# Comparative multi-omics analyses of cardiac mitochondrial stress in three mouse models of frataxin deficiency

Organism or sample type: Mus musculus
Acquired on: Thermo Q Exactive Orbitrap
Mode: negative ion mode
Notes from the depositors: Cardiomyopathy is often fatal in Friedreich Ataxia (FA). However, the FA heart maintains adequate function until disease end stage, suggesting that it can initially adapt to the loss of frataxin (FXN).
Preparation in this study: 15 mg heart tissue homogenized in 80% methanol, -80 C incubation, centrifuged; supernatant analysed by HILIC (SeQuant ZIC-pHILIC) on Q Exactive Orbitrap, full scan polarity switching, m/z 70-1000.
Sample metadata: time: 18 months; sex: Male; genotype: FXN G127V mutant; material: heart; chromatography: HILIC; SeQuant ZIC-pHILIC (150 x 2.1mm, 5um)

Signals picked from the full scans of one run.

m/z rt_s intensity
349.054 811 2.8e4
252.924 811 1.9e4
235.046 811 1.4e4
298.931 813 6.4e4
742.067 813 2.6e4
274.872 813 2.5e4
396.896 813 1.3e4
137.072 813 1.1e4
380.934 814 1.4e4
181.947 815 2.1e4
275.089 815 1.2e4
154.928 817 4.5e4
564.063 817 1.5e4
135.025 817 1.3e4
135.034 817 1.3e4
326.973 818 2.4e4
128.010 818 2.1e4
238.910 818 2.0e4
170.082 818 1.3e4
338.066 819 8.6e4
238.981 819 3.3e4
175.036 819 3.0e4
276.941 819 1.8e4
485.097 819 1.3e4
158.127 819 1.3e4
197.045 819 1.3e4
358.942 819 1.1e4
306.940 821 2.6e4
410.880 821 1.3e4
288.084 822 4.0e4
228.996 822 3.0e4
157.033 822 1.2e4
261.073 823 2.4e4
243.062 823 1.9e4
108.997 823 1.3e4
200.056 825 1.2e4
152.986 826 1.1e5
280.013 826 1.5e4
173.009 826 1.3e4
193.062 826 1.3e4
168.041 826 1.2e4
247.166 826 1.1e4
94.981 827 3.6e4
266.089 827 1.6e4
117.015 827 1.3e4
286.033 829 2.1e4
168.005 829 2.0e4
181.050 829 1.9e4
163.061 829 1.4e4
272.000 829 1.3e4
172.025 829 1.3e4
241.217 829 1.1e4
306.067 830 7.5e4
829.080 830 2.8e4
649.092 830 1.7e4
709.121 831 9.5e4
731.104 831 8.2e4
655.109 831 4.4e4
282.029 831 4.0e4
753.084 831 3.9e4
851.061 831 2.4e4
152.002 831 1.9e4
775.066 831 1.8e4
229.046 831 1.3e4
205.025 831 1.3e4
747.070 831 1.2e4
176.046 833 1.6e4
247.057 834 3.6e4
202.987 834 1.4e4
203.056 834 1.3e4
195.992 835 5.5e4
165.040 835 4.5e4
190.036 835 4.1e4
192.023 835 3.1e4
125.900 835 1.5e4
119.031 835 1.4e4
130.060 837 1.4e4
209.030 838 8.8e4
175.040 838 1.2e4
154.975 839 3.8e4
109.008 839 1.5e4
132.057 839 1.2e4
193.050 839 1.1e4
184.985 841 4.7e4
150.001 841 3.4e4
252.924 841 1.6e4
216.088 841 1.5e4
125.061 841 1.2e4
117.016 841 1.1e4
185.057 842 1.3e4
187.061 842 1.1e4
118.998 843 4.1e4
181.009 843 2.6e4
320.913 843 1.6e4
192.958 843 1.5e4
112.012 843 1.4e4
246.981 843 1.3e4
358.869 843 1.3e4
176.981 843 1.3e4
231.006 843 1.2e4
178.960 843 1.1e4
456.847 843 1.1e4
236.023 845 4.7e4
272.883 845 3.1e4
313.004 845 2.1e4
434.851 845 1.6e4
274.872 845 1.2e4
191.046 845 1.1e4
118.969 846 1.8e4
238.910 846 1.5e4
181.014 846 1.2e4
336.962 846 1.2e4
303.083 847 3.7e4
588.074 847 2.0e4
150.001 849 3.3e4
195.906 849 3.0e4
140.072 849 1.4e4
235.953 849 1.4e4
117.023 849 1.1e4
164.994 850 1.7e4
143.991 850 1.6e4
137.044 850 1.2e4
365.031 850 1.2e4
380.934 850 1.2e4
342.966 850 1.1e4
173.118 850 1.1e4
184.938 850 1.1e4
665.068 851 9.3e4
155.010 851 2.1e4
193.062 851 1.3e4
260.976 853 8.0e4
687.050 853 2.9e4
128.030 853 2.1e4
358.943 853 1.5e4
328.925 853 1.5e4
236.948 853 1.2e4
410.880 853 1.2e4
141.011 853 1.1e4
282.958 854 3.9e4
505.988 854 2.5e4
156.925 854 1.7e4
185.045 854 1.3e4
261.073 856 3.0e4
172.958 856 1.8e4
135.895 856 1.6e4
216.088 856 1.3e4
189.124 857 3.5e4
283.029 857 3.2e4
305.023 857 1.2e4
381.009 857 1.1e4
311.050 858 3.2e4
395.088 858 2.9e4
387.045 858 2.6e4
260.964 858 2.1e4
276.940 858 2.0e4
112.987 858 1.8e4
118.030 858 1.3e4
85.004 858 1.1e4
394.906 860 1.5e4
89.044 860 1.3e4
136.991 860 1.3e4
142.996 860 1.2e4
181.000 860 1.2e4
247.057 861 5.2e4
208.947 861 1.7e4
292.958 861 1.6e4
250.948 861 1.2e4
229.046 861 1.2e4
168.041 861 1.1e4
210.972 862 4.3e4
150.001 862 3.3e4
388.993 862 1.5e4
114.936 864 4.3e4
132.995 864 1.4e4
205.035 865 1.1e5
336.878 865 3.0e4
186.965 865 2.8e4
274.872 865 1.9e4
288.950 865 1.9e4
118.005 865 1.3e4
208.937 866 3.0e4
193.050 866 1.2e4
238.901 868 4.2e4
252.915 868 3.5e4
150.001 868 3.1e4
744.083 868 2.7e4
206.046 868 1.3e4
96.956 868 1.2e4
151.026 868 1.2e4
109.008 868 1.1e4
366.026 869 8.7e4
135.031 869 6.6e4
166.975 869 3.5e4
288.987 869 2.9e4
254.904 869 2.5e4
312.894 869 1.7e4
358.850 869 1.3e4
175.937 869 1.2e4
154.034 869 1.1e4
196.885 870 1.1e5
